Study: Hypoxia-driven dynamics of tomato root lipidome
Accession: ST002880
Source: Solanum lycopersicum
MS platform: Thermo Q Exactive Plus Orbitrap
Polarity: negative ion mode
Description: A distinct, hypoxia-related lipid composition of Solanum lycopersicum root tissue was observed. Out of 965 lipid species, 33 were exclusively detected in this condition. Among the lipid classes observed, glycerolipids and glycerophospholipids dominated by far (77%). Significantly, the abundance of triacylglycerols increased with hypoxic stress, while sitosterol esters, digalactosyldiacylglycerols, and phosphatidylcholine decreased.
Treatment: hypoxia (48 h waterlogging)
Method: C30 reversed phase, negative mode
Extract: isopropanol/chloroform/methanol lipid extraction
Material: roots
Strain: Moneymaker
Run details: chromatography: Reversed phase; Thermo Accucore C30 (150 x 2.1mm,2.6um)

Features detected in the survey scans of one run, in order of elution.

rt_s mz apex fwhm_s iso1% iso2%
545 112.9809 1.4e5 14 - -
545 157.9000 1.2e5 118 - -
546 193.0274 5.1e4 34 - -
548 683.4740 1.6e5 18 54 15
550 620.4251 1.9e5 16 26 -
551 399.3481 1.3e5 8 - -
553 706.4461 6.8e4 10 - -
553 707.4478 5.7e4 5 - -
554 100.9245 3.8e5 11 - -
554 156.8938 1.2e5 129 - -
554 144.9165 8.5e4 72 - -
554 112.9976 6.9e4 14 - -
554 158.8921 6.7e4 22 - -
554 183.9336 5.1e4 11 - -
556 837.4830 2.7e5 8 42 -
556 173.9253 1.9e5 132 - -
556 332.8553 8.5e4 14 - -
556 629.1269 6.7e4 34 - -
556 144.9176 5.3e4 22 - -
558 144.9289 6.0e4 11 - -
559 653.4638 6.1e4 16 54 -
561 594.3780 1.6e5 14 42 -
562 112.9800 1.8e5 14 - -
562 820.5139 1.2e5 16 - -
566 113.0231 2.5e5 86 - -
566 857.4674 8.2e4 11 - -
566 588.4306 5.9e4 14 - -
566 756.4826 5.1e4 14 - -
567 903.4564 1.5e5 7 51 -
567 842.5557 8.0e4 22 - -
567 821.5170 7.6e4 16 - -
569 669.4588 1.6e5 14 45 -
569 608.3936 1.0e5 16 - -
570 417.8758 1.2e5 21 - -
570 633.4376 5.5e4 13 - -
572 303.8986 4.4e5 32 24 -
572 100.9245 3.7e5 18 - -
572 201.8584 2.1e5 24 - -
572 801.4561 1.3e5 8 34 -
572 198.8637 1.2e5 19 - -
572 200.8510 1.2e5 34 - -
572 257.9085 1.1e5 34 - -
572 663.4036 9.3e4 19 55 -
572 332.8266 8.0e4 18 - -
572 816.5400 5.4e4 18 - -
574 697.4899 1.9e5 13 44 -
574 112.9977 6.3e4 19 - -
574 293.8700 5.4e4 29 - -
575 114.9885 1.4e5 233 - -
575 341.3063 1.2e5 10 - -
575 135.8936 8.1e4 40 - -
575 158.8919 7.4e4 8 - -
577 335.8562 8.6e4 38 - -
577 778.4664 7.9e4 8 58 -
579 607.4219 1.8e5 11 36 -
579 115.9235 1.2e5 24 - -
579 158.9813 1.2e5 26 - -
580 158.9676 1.0e5 21 - -
580 116.9237 7.0e4 40 - -
582 112.9459 1.7e5 42 - -
583 112.9803 1.8e5 37 - -
583 765.4714 1.0e5 14 66 -
583 144.8651 6.6e4 8 - -
583 193.9309 5.6e4 48 - -
583 732.4611 5.5e4 13 44 -
585 194.0815 1.5e5 239 - -
586 762.4721 8.0e4 14 42 -
588 429.2946 2.1e5 11 30 -
588 803.1974 1.1e5 16 75 58
588 127.0388 8.5e4 37 - -
588 655.4793 6.8e4 6 - -
590 683.4743 2.9e5 14 41 10
590 619.4217 2.7e5 14 44 13
590 728.4873 5.6e4 11 - -
593 127.0388 9.0e4 25 - -
595 112.9875 1.6e5 134 - -
595 115.9152 1.2e5 29 - -
595 159.0403 9.2e4 38 - -
595 144.9795 6.2e4 37 - -
596 829.4879 1.4e5 16 45 -
596 144.9279 7.0e4 8 - -
598 112.9447 1.6e5 14 - -
598 955.5639 1.2e5 14 42 -
598 158.9096 9.8e4 32 - -
598 604.4617 5.1e4 11 - -
599 112.9804 1.8e5 34 - -
599 116.8858 6.7e4 13 - -
601 117.9238 1.7e5 16 - -
601 160.9345 1.7e5 58 - -
601 113.0239 1.5e5 8 - -
601 158.9681 1.3e5 24 - -
601 115.9153 1.2e5 13 - -
601 115.8793 1.2e5 38 - -
601 144.9166 8.2e4 32 - -
601 144.9176 7.7e4 6 - -
601 144.8660 7.4e4 30 - -
601 590.4465 6.5e4 13 - -
601 213.9182 6.3e4 18 - -
601 332.8267 6.2e4 14 - -
601 204.8820 5.6e4 43 - -
603 633.4372 1.8e5 10 26 -
603 477.3950 1.2e5 11 33 -
603 158.9690 1.0e5 14 - -
603 767.4872 6.1e4 11 - -
604 115.9244 8.1e4 11 - -
607 638.4406 2.7e5 14 34 -
607 597.1888 1.6e5 20 42 -
607 551.1987 1.4e5 14 - -
607 112.9976 6.8e4 14 - -
609 730.5102 5.8e4 22 - -
611 708.4615 2.2e5 17 - -
612 669.4953 9.3e4 12 39 -
613 839.4983 2.8e5 15 63 21
615 697.4899 4.4e5 14 43 10
615 817.4877 2.6e5 18 48 14
615 709.4653 1.2e5 15 - -
618 692.4381 1.7e5 30 25 -
618 608.3936 1.6e5 12 33 -
618 109.1779 9.8e4 14 - -
618 728.5325 9.5e4 8 - -
618 437.2058 7.4e4 23 - -
618 384.2629 7.2e4 10 - -
619 109.0664 1.8e5 14 - -
619 144.9796 5.2e4 15 - -
623 691.4348 4.0e5 30 - -
623 145.0495 3.8e5 140 - -
623 112.9977 8.2e4 17 - -
624 838.4333 1.1e5 8 62 -
624 135.8936 1.0e5 13 - -
624 115.8784 9.5e4 27 - -
624 158.9102 8.6e4 14 - -
624 338.8576 7.1e4 42 - -
626 621.4374 4.5e5 14 36 11
626 100.9245 3.6e5 19 - -
626 259.9006 3.5e5 51 7 -
626 220.8770 3.4e5 16 - -
626 136.8904 2.7e5 30 - -
626 336.8557 1.9e5 10 - -
626 334.8548 1.4e5 11 - -
626 330.8570 1.4e5 14 - -
626 333.8561 1.1e5 14 - -
626 335.8562 9.0e4 13 - -
626 274.8958 8.8e4 11 - -
626 212.8490 8.6e4 10 - -
626 332.8551 7.9e4 11 - -
626 780.4826 7.0e4 13 45 -
627 216.8791 3.2e5 14 - -
627 218.8775 2.1e5 13 - -
627 806.4978 1.7e5 13 56 -
627 184.8889 1.4e5 11 - -
627 157.8999 1.2e5 37 - -
627 176.9124 1.1e5 8 - -
627 210.9159 1.1e5 51 - -
627 192.8896 8.7e4 14 - -
627 186.8872 8.2e4 14 - -
627 214.9088 6.1e4 11 - -
627 209.8493 5.7e4 13 - -
627 242.9056 5.6e4 11 - -
627 132.8990 5.3e4 34 - -
629 115.9151 9.0e4 16 - -
631 791.4954 2.6e5 13 53 -
631 112.9803 1.8e5 52 - -
631 545.3573 1.4e5 10 48 -
634 810.5294 2.4e5 13 52 -
634 712.4923 2.2e5 8 30 -
634 112.9448 1.7e5 19 - -
634 574.4512 1.3e5 14 33 -
634 616.4617 9.0e4 11 43 -
634 161.8930 7.9e4 65 - -
635 591.4301 3.1e5 10 43 -
637 643.1787 2.9e5 26 56 21
637 789.5161 2.1e5 10 53 -
637 597.1888 2.0e5 43 39 -
637 796.5135 1.7e5 14 55 -
637 158.9812 1.1e5 54 - -
637 437.2057 1.1e5 42 32 -
637 401.3273 9.4e4 10 - -
637 595.3985 8.6e4 10 - -
637 630.1286 5.7e4 32 - -
637 469.3145 5.4e4 8 - -
639 115.9234 1.1e5 60 - -
639 583.1362 9.0e4 21 36 -
639 116.9237 8.3e4 50 - -
639 116.9311 7.6e4 53 - -
639 592.3988 6.5e4 10 - -
639 294.9504 5.4e4 40 - -
639 158.9898 5.2e4 78 - -
640 112.9453 1.7e5 39 - -
640 112.9975 8.1e4 14 - -
640 261.9142 7.5e4 53 - -
640 144.8656 6.7e4 56 - -
640 843.5027 6.5e4 13 67 -
640 116.8860 6.1e4 58 - -
640 112.9907 5.4e4 54 - -
642 772.5136 3.8e5 14 46 12
642 256.9063 1.7e5 50 - -
642 201.8584 1.6e5 37 - -
642 160.9344 1.6e5 42 - -
642 417.8758 1.1e5 34 - -
642 784.5137 9.0e4 24 56 -
